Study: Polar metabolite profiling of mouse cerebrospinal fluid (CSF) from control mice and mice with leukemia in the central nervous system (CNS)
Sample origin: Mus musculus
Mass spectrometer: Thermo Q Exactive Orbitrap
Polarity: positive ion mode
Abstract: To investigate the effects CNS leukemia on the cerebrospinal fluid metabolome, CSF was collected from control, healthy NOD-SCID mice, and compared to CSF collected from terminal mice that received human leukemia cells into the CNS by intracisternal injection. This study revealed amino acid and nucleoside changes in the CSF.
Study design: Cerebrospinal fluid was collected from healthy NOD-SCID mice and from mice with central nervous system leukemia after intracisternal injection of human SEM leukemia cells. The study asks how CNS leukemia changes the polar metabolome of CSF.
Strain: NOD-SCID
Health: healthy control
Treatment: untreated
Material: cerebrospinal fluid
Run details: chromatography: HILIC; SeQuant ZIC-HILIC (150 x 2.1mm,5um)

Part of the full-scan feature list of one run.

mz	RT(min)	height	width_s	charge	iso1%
80.049	13.42	1.3e5	233	-	-
356.081	13.48	1.6e5	23	-	-
361.037	13.48	1.3e5	19	-	-
141.138	13.50	1.6e6	21	-	-
152.082	13.50	1.6e5	97	-	-
246.116	13.50	1.3e5	42	-	-
212.086	13.50	1.3e5	31	-	-
339.055	13.53	2.5e5	26	-	-
400.243	13.53	1.5e5	154	-	-
96.081	13.56	5.3e5	356	-	-
116.126	13.56	3.4e5	372	-	-
155.106	13.56	2.0e5	337	-	-
185.117	13.56	1.6e5	19	-	-
158.165	13.58	1.4e6	335	-	-
428.274	13.58	5.8e5	325	-	-
156.149	13.58	4.2e5	330	-	-
124.112	13.58	1.9e5	281	-	-
97.076	13.58	1.5e5	238	-	-
237.196	13.58	1.5e5	257	-	-
144.065	13.61	1.2e6	13	-	-
114.091	13.61	9.2e5	463	-	-
175.058	13.61	2.8e5	10	-	-
175.131	13.61	2.5e5	23	-	-
171.185	13.61	1.3e5	129	-	-
157.133	13.64	1.1e6	354	-	-
186.196	13.64	7.3e5	456	-	-
116.107	13.64	6.2e5	501	-	-
175.108	13.64	4.7e5	23	-	-
175.181	13.64	3.7e5	16	-	-
219.108	13.64	3.2e5	15	-	-
431.383	13.64	2.6e5	264	1	34
243.097	13.64	2.5e5	45	-	-
407.092	13.64	2.4e5	16	-	-
138.105	13.64	2.0e5	8	-	-
273.253	13.64	1.9e5	289	-	-
260.124	13.64	1.7e5	11	-	-
212.084	13.64	1.5e5	53	-	-
154.134	13.64	1.3e5	139	-	-
140.082	13.64	1.2e5	240	-	-
130.097	13.66	1.4e6	19	-	-
132.077	13.66	9.5e5	8	-	-
116.070	13.66	8.9e5	21	-	-
70.065	13.66	5.4e5	18	-	-
146.165	13.66	4.8e5	13	-	-
117.138	13.66	4.6e5	282	-	-
231.097	13.66	4.6e5	8	-	-
112.087	13.66	4.3e5	231	-	-
342.138	13.66	3.8e5	6	-	-
249.107	13.66	3.3e5	11	-	-
219.082	13.66	2.2e5	16	-	-
185.120	13.66	2.1e5	15	-	-
207.109	13.66	1.6e5	16	-	-
193.133	13.66	1.3e5	73	-	-
87.092	13.69	1.6e6	343	1	8
175.127	13.69	1.2e6	23	-	-
197.101	13.69	8.6e5	18	-	-
175.129	13.69	4.4e5	18	-	-
175.056	13.69	3.9e5	18	-	-
386.206	13.69	3.1e5	18	-	-
157.108	13.69	2.6e5	16	-	-
167.103	13.69	2.3e5	18	-	-
185.118	13.69	2.3e5	21	-	-
187.131	13.69	1.8e5	15	-	-
175.137	13.69	1.7e5	11	-	-
175.133	13.69	1.7e5	21	-	-
175.101	13.69	1.7e5	15	-	-
203.223	13.69	1.3e5	29	-	-
106.086	13.69	1.2e5	36	-	-
158.092	13.72	1.6e6	21	-	-
75.100	13.72	1.5e6	15	-	-
175.125	13.72	1.1e6	19	-	-
138.105	13.72	2.3e5	15	-	-
114.102	13.72	1.7e5	13	-	-
238.114	13.72	1.5e5	15	-	-
184.124	13.75	1.7e6	23	-	-
182.165	13.75	9.2e5	459	-	-
184.130	13.75	6.0e5	21	-	-
159.076	13.75	4.0e5	42	-	-
119.089	13.75	3.7e5	381	-	-
185.135	13.75	2.8e5	18	-	-
122.084	13.75	2.1e5	24	-	-
226.080	13.75	1.6e5	294	-	-
82.014	13.75	1.3e5	263	-	-
159.168	13.77	1.6e5	172	-	-
70.065	13.83	3.9e5	23	-	-
142.142	13.83	1.8e5	205	-	-
260.171	13.88	2.1e5	26	-	-
132.077	13.91	7.5e5	11	-	-
342.138	13.91	5.5e5	5	-	-
309.128	13.91	4.2e5	8	-	-
305.133	13.91	2.8e5	8	-	-
158.154	13.91	1.7e5	319	-	-
144.065	13.93	1.1e6	182	1	9
257.153	13.93	1.8e5	162	-	-
279.118	13.93	1.7e5	31	-	-
89.079	13.93	1.5e5	300	-	-
183.168	13.93	1.2e5	181	-	-
126.055	13.96	1.6e6	171	-	-
75.100	13.96	1.3e6	8	-	-
358.233	13.96	1.6e5	192	-	-
159.149	13.99	1.7e6	459	-	-
212.105	13.99	1.4e5	47	-	-
253.102	13.99	1.2e5	91	-	-
189.134	14.02	4.9e5	24	-	-
142.122	14.04	2.3e5	340	-	-
212.084	14.07	1.4e5	21	-	-
383.217	14.18	1.5e5	289	-	-
317.060	14.18	1.2e5	11	-	-
74.098	14.26	4.7e5	16	-	-
342.138	14.34	9.4e5	6	-	-
309.128	14.34	5.5e5	6	-	-
305.133	14.34	2.4e5	6	-	-
362.071	14.34	1.2e5	15	-	-
205.082	14.45	7.0e5	26	-	-
228.195	14.45	5.1e5	456	-	-
236.123	14.45	1.5e5	36	-	-
119.081	14.69	4.4e5	70	-	-
141.113	14.69	1.5e5	224	-	-
342.139	14.77	4.4e5	6	-	-
141.138	14.94	1.4e6	146	-	-
284.196	14.94	1.4e6	322	1	17
436.341	14.94	5.2e5	290	-	-
202.180	14.94	4.9e5	477	-	-
194.084	14.96	7.7e5	332	-	-
429.278	14.96	1.5e5	284	-	-
212.084	14.96	1.5e5	148	-	-
277.198	15.05	1.3e5	164	-	-
132.149	15.05	1.3e5	223	-	-
74.098	15.07	2.0e5	29	-	-
212.105	15.07	1.4e5	18	-	-
173.117	15.07	1.4e5	185	-	-
132.077	15.13	4.9e5	7	-	-
249.108	15.13	3.5e5	7	-	-
305.133	15.13	1.2e5	28	-	-
207.097	15.23	1.1e6	31	1	9
189.087	15.23	4.1e5	37	-	-
241.154	15.23	2.6e5	240	-	-
83.060	15.26	2.3e6	107	-	-
146.092	15.32	1.4e5	54	-	-
109.101	15.34	1.4e5	297	-	-
257.932	15.37	2.8e5	23	-	-
74.099	15.37	2.1e5	10	-	-
212.104	15.51	1.6e5	70	-	-
173.136	15.51	1.4e5	195	-	-
141.051	15.56	1.4e5	168	-	-
206.113	15.59	9.8e5	33	1	10
132.077	15.59	7.1e5	7	-	-
168.138	15.59	1.6e5	189	-	-
313.175	15.59	1.3e5	300	-	-
154.097	15.59	1.2e5	274	-	-
342.138	15.61	1.1e6	7	-	-
309.128	15.61	7.2e5	7	-	-
203.102	15.61	6.7e5	8	-	-
305.133	15.61	3.3e5	5	-	-
263.123	15.61	2.6e5	7	-	-
213.123	15.61	1.3e5	72	-	-
286.212	15.61	1.3e5	185	-	-
339.263	15.64	3.6e5	213	1	23
437.344	15.64	1.6e5	211	-	-
419.315	15.64	1.2e5	289	-	-
117.066	15.72	3.1e5	47	-	-
236.123	15.83	4.3e5	36	-	-
162.087	15.89	5.7e5	47	-	-
286.116	15.89	1.6e5	210	-	-
176.103	15.91	2.2e6	29	1	7
276.195	15.91	6.2e5	342	-	-
126.066	15.94	2.1e5	72	-	-
144.076	15.99	3.0e5	44	-	-
177.087	16.08	5.3e5	41	-	-
171.149	16.08	4.0e5	467	-	-
75.055	16.10	6.2e5	50	-	-
203.102	16.13	1.9e6	7	-	-
147.076	16.13	1.6e6	31	-	-
245.112	16.13	9.8e5	16	1	14
173.092	16.13	9.4e5	18	-	-
342.138	16.13	9.3e5	7	-	-
132.077	16.13	7.0e5	11	-	-
309.128	16.13	5.1e5	7	-	-
305.133	16.13	4.3e5	8	-	-
263.123	16.13	3.7e5	7	-	-
249.107	16.13	3.6e5	11	-	-
414.005	16.13	3.5e5	8	-	-
219.097	16.13	3.4e5	21	-	-
231.097	16.13	3.3e5	20	-	-
269.112	16.13	2.5e5	8	-	-
221.110	16.13	2.3e5	7	-	-
440.942	16.13	2.2e5	8	-	-
287.123	16.13	1.9e5	8	-	-
187.107	16.13	1.9e5	13	-	-
208.118	16.13	1.8e5	11	-	-
157.097	16.13	1.8e5	20	-	-
275.123	16.13	1.6e5	7	-	-
233.112	16.13	1.5e5	10	-	-
237.108	16.13	1.4e5	54	-	-
104.107	16.13	1.4e5	13	-	-
445.977	16.13	1.3e5	99	-	-
143.039	16.21	6.5e5	161	-	-
198.001	16.21	1.2e5	117	-	-
150.076	16.21	1.2e5	76	-	-
172.133	16.26	1.3e6	342	-	-
136.062	16.26	2.8e5	295	-	-
133.133	16.26	2.4e5	232	-	-
163.071	16.29	1.2e6	33	1	6
212.105	16.32	1.5e5	47	-	-
123.084	16.43	1.7e5	300	-	-
217.191	16.48	2.9e5	244	-	-
212.084	16.48	1.5e5	31	-	-
212.105	16.54	1.4e5	29	-	-
164.103	16.56	1.5e6	50	1	6
105.066	16.59	1.5e6	33	-	-
197.017	16.62	2.1e5	122	-	-
342.139	16.64	4.9e5	10	-	-
128.953	16.73	1.6e6	37	-	-
119.039	16.73	1.7e5	132	-	-
374.902	16.73	1.7e5	60	-	-
342.139	16.75	2.6e5	7	-	-
296.925	16.75	1.4e5	42	-	-
89.107	16.78	4.1e5	156	-	-
74.099	16.81	1.3e5	20	-	-
136.080	16.81	1.2e5	20	-	-
135.076	16.89	2.2e6	24	-	-
250.050	16.89	2.6e5	11	-	-
215.222	16.89	1.6e5	21	-	-
122.006	16.89	1.3e5	73	-	-
203.223	16.92	9.9e5	23	-	-
144.065	16.92	6.6e5	11	-	-
132.077	16.92	3.6e5	10	-	-
129.138	16.92	3.0e5	55	-	-
202.068	16.92	2.9e5	18	-	-
405.198	16.92	1.7e5	13	-	-
146.165	16.94	1.6e6	32	1	8
316.187	16.94	1.6e5	13	-	-
236.072	16.94	1.3e5	6	-	-
140.971	16.97	3.8e5	16	-	-
144.927	16.97	3.6e5	32	-	-
180.964	16.97	3.2e5	13	-	-
484.895	16.97	2.1e5	5	-	-
120.972	16.97	1.3e5	6	-	-
226.936	17.00	3.5e5	18	-	-
440.942	17.00	3.3e5	10	-	-
186.944	17.00	3.1e5	10	-	-
202.921	17.00	2.4e5	10	-	-
256.058	17.00	2.2e5	6	-	-
286.927	17.00	1.9e5	6	-	-
128.947	17.02	2.3e6	30	-	-
212.032	17.02	1.1e6	29	-	-
292.907	17.02	2.5e5	11	-	-
140.068	17.02	2.1e5	6	-	-
252.025	17.02	1.7e5	8	-	-
374.856	17.02	1.6e5	10	-	-
226.904	17.05	4.7e5	17	-	-
358.880	17.05	1.7e5	22	-	-
302.904	17.08	1.1e6	41	-	-
332.868	17.08	6.3e5	38	-	-
181.008	17.08	5.0e5	25	-	-
234.933	17.08	4.8e5	19	-	-
283.957	17.08	3.0e5	18	-	-
84.963	17.08	2.0e5	8	-	-
129.113	17.08	1.6e5	6	-	-
292.875	17.10	1.3e6	29	-	-
168.952	17.10	4.2e5	13	-	-
294.873	17.10	3.6e5	44	-	-
166.975	17.10	3.4e5	16	-	-
186.912	17.10	3.2e5	22	-	-
243.964	17.10	2.6e5	25	-	-
440.829	17.10	2.5e5	11	-	-
349.928	17.10	2.1e5	10	-	-
254.932	17.10	1.6e5	6	-	-
253.058	17.10	1.5e5	10	-	-
128.934	17.13	2.9e5	13	-	-
274.935	17.16	1.6e6	44	-	-
466.886	17.16	5.3e5	33	-	-
686.329	17.16	4.9e5	21	-	-
150.997	17.16	4.5e5	24	-	-
955.685	17.16	2.7e5	14	-	-
90.976	17.16	1.9e5	11	-	-
168.887	17.16	1.8e5	13	-	-
937.775	17.18	1.5e6	22	-	-
425.867	17.18	1.5e6	33	-	-
234.905	17.18	1.3e6	41	-	-
274.894	17.18	1.1e6	41	-	-
674.836	17.18	1.1e6	24	-	-
633.849	17.18	8.9e5	33	-	-
739.311	17.18	7.8e5	17	-	-
398.839	17.18	7.1e5	32	-	-
297.921	17.18	6.6e5	38	-	-
750.302	17.18	6.6e5	24	-	-
168.938	17.18	5.4e5	30	-	-
550.868	17.18	5.2e5	38	-	-
772.282	17.18	5.1e5	21	-	-
315.905	17.18	4.6e5	30	-	-
789.818	17.18	4.0e5	24	-	-
142.967	17.18	3.7e5	40	-	-
722.777	17.18	3.4e5	25	-	-
771.781	17.21	1.5e6	25	-	-
948.764	17.21	1.3e6	25	1	27
897.755	17.21	1.3e6	25	-	-
678.769	17.21	1.2e6	13	-	-
656.800	17.21	1.1e6	27	-	-
990.756	17.21	1.1e6	33	-	-
465.885	17.21	8.8e5	33	-	-
837.727	17.21	8.4e5	25	-	-
781.301	17.21	7.5e5	21	-	-
550.837	17.21	7.2e5	27	-	-
209.972	17.21	7.1e5	41	-	-
783.776	17.21	6.6e5	27	1	48
572.849	17.21	6.2e5	33	-	-
625.785	17.21	6.1e5	22	-	-
844.723	17.21	5.4e5	13	-	-
827.739	17.21	5.1e5	29	-	-
708.310	17.21	5.1e5	29	-	-
438.832	17.21	4.8e5	22	-	-
357.908	17.21	4.1e5	24	-	-
868.727	17.21	4.0e5	22	-	-
423.879	17.21	3.7e5	33	-	-
172.979	17.21	3.6e5	22	-	-
514.832	17.21	3.4e5	38	-	-
298.921	17.21	3.2e5	41	-	-
949.265	17.21	3.1e5	22	2	110
91.697	17.21	2.4e5	27	-	-
80.085	17.21	2.3e5	21	-	-
100.751	17.21	2.3e5	22	-	-
80.084	17.21	2.0e5	19	-	-
802.782	17.23	1.9e6	27	-	-
157.083	17.23	1.5e6	27	-	-
382.877	17.23	1.5e6	35	-	-
398.884	17.23	1.4e6	36	-	-
950.737	17.23	1.4e6	27	-	-
740.782	17.23	1.2e6	29	-	-
615.812	17.23	1.1e6	27	1	44
509.849	17.23	1.0e6	32	1	54
751.772	17.23	1.0e6	29	-	-
531.831	17.23	9.7e5	27	-	-
854.294	17.23	8.2e5	11	2	77
689.773	17.23	7.0e5	6	-	-
711.754	17.23	6.8e5	21	-	-
317.915	17.23	6.4e5	36	-	-
803.284	17.23	5.8e5	22	-	-
918.266	17.23	5.2e5	25	-	-
376.858	17.23	3.8e5	27	-	-
70.754	17.23	3.2e5	32	-	-
316.906	17.23	3.0e5	16	-	-
275.032	17.23	2.5e5	16	-	-
84.969	17.23	1.6e5	16	-	-
833.783	17.26	2.4e6	32	-	-
707.809	17.26	2.4e6	24	-	-
696.819	17.26	2.3e6	25	-	-
685.827	17.26	2.1e6	27	1	13
128.993	17.26	1.4e6	24	-	-
603.818	17.26	1.3e6	25	-	-
687.800	17.26	1.3e6	27	2	45
526.831	17.26	1.2e6	30	-	-
888.739	17.26	1.2e6	13	1	67
274.925	17.26	8.6e5	24	-	-
815.745	17.26	8.3e5	21	-	-
762.763	17.26	7.1e5	29	-	-
834.284	17.26	7.0e5	17	-	-
634.849	17.26	6.2e5	30	-	-
499.827	17.26	6.1e5	30	-	-
730.293	17.26	5.8e5	17	-	-
168.953	17.26	5.4e5	17	-	-
761.292	17.26	5.0e5	19	2	135
941.718	17.26	4.9e5	27	-	-
801.311	17.26	4.1e5	24	-	-
77.642	17.26	2.9e5	19	-	-
528.854	17.26	2.9e5	10	-	-
81.045	17.26	2.7e5	11	-	-
817.720	17.26	2.6e5	11	-	-
938.275	17.26	2.6e5	22	-	-
334.865	17.26	2.4e5	29	-	-
80.948	17.26	2.1e5	27	-	-
727.819	17.29	2.4e6	25	1	18
875.774	17.29	2.3e6	29	1	31
749.800	17.29	2.2e6	24	-	-
718.800	17.29	1.9e6	27	-	-
895.783	17.29	1.9e6	27	1	28
954.682	17.29	1.8e6	27	-	-
886.763	17.29	1.6e6	24	-	-
824.764	17.29	1.6e6	19	-	-
758.818	17.29	1.4e6	19	-	-
910.720	17.29	1.3e6	25	-	-
581.836	17.29	1.2e6	27	2	37
234.927	17.29	1.2e6	40	-	-
169.980	17.29	1.1e6	44	-	-
561.827	17.29	9.9e5	24	-	-
594.802	17.29	7.7e5	22	-	-
919.737	17.29	6.0e5	14	-	-
718.831	17.29	5.5e5	25	-	-
814.275	17.29	5.4e5	24	-	-
770.310	17.29	5.2e5	30	2	83
979.765	17.29	4.3e5	32	-	-
845.274	17.29	4.2e5	30	-	-
75.200	17.29	3.7e5	33	-	-
400.836	17.29	3.6e5	17	-	-
822.741	17.29	3.2e5	32	-	-
73.195	17.29	3.0e5	33	-	-
668.293	17.29	2.6e5	14	-	-
791.791	17.31	2.5e6	29	1	14
778.828	17.31	2.4e6	32	-	-
813.773	17.31	2.2e6	19	1	11
